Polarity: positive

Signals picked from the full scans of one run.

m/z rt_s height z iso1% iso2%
512.831 1092 1.5e1 - - -
275.891 1092 2.6e1 - - -
294.866 1093 4.5e0 - - -
408.796 1093 4.3e1 - - -
117.944 1093 2.1e1 - - -
108.966 1093 8.1e0 - - -
259.901 1094 3.1e1 - - -
145.966 1094 2.3e1 - - -
148.988 1094 4.2e0 - - -
276.904 1095 1.9e1 - - -
102.091 1095 1.1e1 - - -
115.970 1095 2.7e1 - - -
126.972 1095 1.9e1 1 16 -
118.945 1095 1.5e1 - - -
420.792 1095 6.1e0 - - -
107.954 1095 4.9e0 - - -
201.015 1096 3.2e1 - - -
125.971 1096 1.4e1 - - -
156.974 1096 1.1e1 - - -
112.022 1096 6.5e0 - - -
263.876 1096 3.2e1 - - -
414.760 1096 1.2e1 - - -
603.612 1096 6.1e0 - - -
455.805 1096 5.1e0 - - -
452.759 1097 4.1e0 - - -
318.813 1098 1.9e1 - - -
149.962 1098 1.7e1 - - -
141.004 1098 9.1e0 - - -
202.025 1098 8.1e0 - - -
140.999 1098 1.2e1 - - -
137.973 1098 8.1e0 - - -
108.963 1098 8.1e0 - - -
103.960 1098 6.0e0 - - -
160.992 1099 1.2e1 - - -
135.951 1099 8.1e0 - - -
146.945 1099 1.6e1 - - -
180.986 1099 6.1e0 - - -
193.929 1100 2.1e1 - - -
201.011 1100 2.0e1 - - -
310.857 1100 1.0e1 - - -
304.894 1100 9.8e0 - - -
408.801 1100 2.7e1 - - -
406.800 1100 1.1e1 - - -
112.965 1101 1.8e1 - - -
414.754 1101 1.3e1 - - -
110.520 1101 5.1e0 - - -
103.968 1101 4.1e0 - - -
287.897 1102 3.0e1 - - -
453.791 1103 1.3e1 - - -
178.001 1103 5.1e0 - - -
124.966 1103 4.1e0 - - -
155.008 1105 4.4e1 - - -
241.895 1105 1.7e1 - - -
131.939 1105 9.1e0 - - -
153.961 1105 7.2e0 - - -
145.939 1106 3.2e1 - - -
111.974 1106 2.4e1 - - -
131.975 1107 8.1e0 - - -
115.972 1107 2.3e1 - - -
263.876 1108 2.0e1 - - -
102.096 1108 1.4e1 - - -
338.850 1108 1.0e1 - - -
453.801 1108 1.0e1 - - -
126.981 1108 4.8e0 - - -
408.809 1109 2.0e1 - - -
135.953 1109 2.5e1 - - -
100.939 1109 1.2e1 - - -
235.872 1110 8.1e0 - - -
147.958 1110 6.1e0 - - -
163.950 1111 1.0e1 - - -
158.011 1111 7.5e0 - - -
149.958 1111 1.1e1 - - -
139.970 1112 4.1e1 - - -
182.990 1112 3.0e1 - - -
101.972 1112 6.1e0 - - -
258.892 1113 4.4e1 - - -
303.899 1113 1.1e1 - - -
244.881 1113 7.1e0 - - -
263.871 1113 1.8e1 - - -
184.991 1113 6.3e0 - - -
142.972 1114 4.4e1 - - -
202.023 1114 5.1e0 - - -
146.944 1115 1.7e1 - - -
201.877 1115 4.1e0 - - -
262.861 1115 7.1e0 - - -
182.988 1116 2.9e1 - - -
304.903 1116 6.9e0 - - -
137.975 1117 5.1e0 - - -
246.871 1118 3.2e1 - - -
185.989 1118 2.1e1 - - -
201.016 1119 1.6e1 - - -
155.006 1119 2.7e1 - - -
103.961 1120 4.1e0 - - -
295.855 1120 4.1e0 - - -
139.968 1120 4.4e1 - - -
111.970 1120 6.1e0 - - -
121.123 1120 6.0e0 - - -
117.943 1121 2.7e1 - - -
129.960 1121 7.1e0 - - -
116.950 1121 6.1e0 - - -
100.934 1122 1.4e1 - - -
135.953 1122 2.9e1 - - -
125.977 1122 9.5e0 - - -
144.968 1123 1.0e1 - - -
115.964 1123 9.1e0 - - -
128.958 1123 3.5e1 - - -
258.893 1123 3.0e1 - - -
185.991 1124 1.9e1 - - -
117.940 1125 3.2e1 - - -
201.007 1125 1.0e1 - - -
116.960 1125 7.1e0 - - -
143.967 1126 4.2e1 - - -
137.965 1126 5.1e0 - - -
253.873 1126 4.1e0 - - -
163.946 1128 1.2e1 - - -
102.095 1130 1.9e1 - - -
139.971 1130 3.4e1 - - -
182.980 1130 1.4e1 - - -
142.970 1131 3.8e1 - - -
235.877 1131 7.2e0 - - -
135.953 1131 2.7e1 - - -
414.774 1132 7.1e0 - - -
185.989 1132 1.5e1 - - -
112.958 1132 6.1e0 - - -
145.936 1133 3.2e1 - - -
146.951 1133 2.0e1 - - -
174.041 1133 4.1e0 - - -
128.957 1134 2.9e1 - - -
102.097 1134 2.1e1 - - -
159.975 1134 1.6e1 - - -
146.942 1134 1.5e1 - - -
363.798 1134 4.1e0 - - -
100.936 1135 1.5e1 - - -
163.948 1135 1.9e1 - - -
185.995 1135 1.7e1 - - -
111.029 1135 5.1e0 - - -
143.964 1138 2.9e1 - - -
101.965 1138 5.1e0 - - -
160.992 1138 1.6e1 - - -
146.947 1138 1.5e1 - - -
157.037 1139 6.1e0 - - -
139.026 1139 6.1e0 - - -
102.094 1140 1.9e1 - - -
143.967 1141 2.6e1 - - -
107.000 1141 4.1e0 - - -
117.939 1141 3.1e1 - - -
114.970 1142 1.4e1 - - -
111.974 1142 5.1e0 - - -
158.967 1143 4.2e1 - - -
186.965 1143 2.1e1 - - -
100.937 1143 1.0e1 - - -
145.935 1143 2.8e1 - - -
201.012 1144 9.1e0 - - -
246.874 1144 1.1e1 - - -
158.010 1145 6.1e0 - - -
158.971 1145 4.3e1 - - -
107.957 1145 1.7e1 - - -
241.893 1145 1.0e1 - - -
154.972 1145 6.1e0 - - -
116.960 1146 1.0e1 - - -
220.047 1146 7.1e0 - - -
145.939 1148 3.6e1 - - -
135.953 1148 3.2e1 - - -
281.059 1148 4.1e0 - - -
220.055 1149 8.1e0 - - -
143.968 1149 3.0e1 - - -
139.972 1149 2.1e1 - - -
146.943 1149 2.0e1 - - -
144.964 1150 1.7e1 - - -
149.958 1150 6.1e0 - - -
100.937 1150 1.3e1 - - -
185.992 1151 1.1e1 - - -
142.968 1151 2.5e1 - - -
201.020 1151 1.0e1 - - -
111.031 1152 6.4e0 - - -
130.974 1152 2.5e1 - - -
107.952 1152 1.2e1 - - -
159.969 1154 1.4e1 - - -
102.094 1154 1.3e1 - - -
185.988 1154 1.6e1 - - -
107.074 1155 8.7e0 - - -
305.921 1155 9.1e0 - - -
142.970 1156 2.1e1 - - -
144.970 1156 8.1e0 - - -
235.888 1156 7.0e0 - - -
163.944 1157 1.4e1 - - -
159.981 1157 1.0e1 - - -
272.885 1158 5.1e0 - - -
102.951 1158 4.1e0 - - -
185.984 1159 1.1e1 - - -
143.964 1160 2.4e1 - - -
139.971 1160 2.1e1 - - -
111.039 1160 8.1e0 - - -
241.885 1160 6.1e0 - - -
107.074 1160 4.1e0 - - -
137.977 1161 4.1e0 - - -
135.950 1161 3.3e1 - - -
160.997 1161 1.7e1 - - -
141.001 1161 7.1e0 - - -
156.964 1162 5.1e0 - - -
135.953 1162 2.7e1 - - -
102.097 1162 1.9e1 - - -
281.064 1162 6.1e0 - - -
107.952 1163 1.7e1 - - -
128.028 1163 5.1e0 - - -
100.940 1164 1.3e1 - - -
146.948 1164 1.0e1 - - -
128.958 1165 2.7e1 - - -
185.990 1165 9.1e0 - - -
159.973 1166 1.8e1 - - -
201.016 1166 9.1e0 - - -
146.940 1166 8.1e0 - - -
155.011 1167 2.3e1 - - -
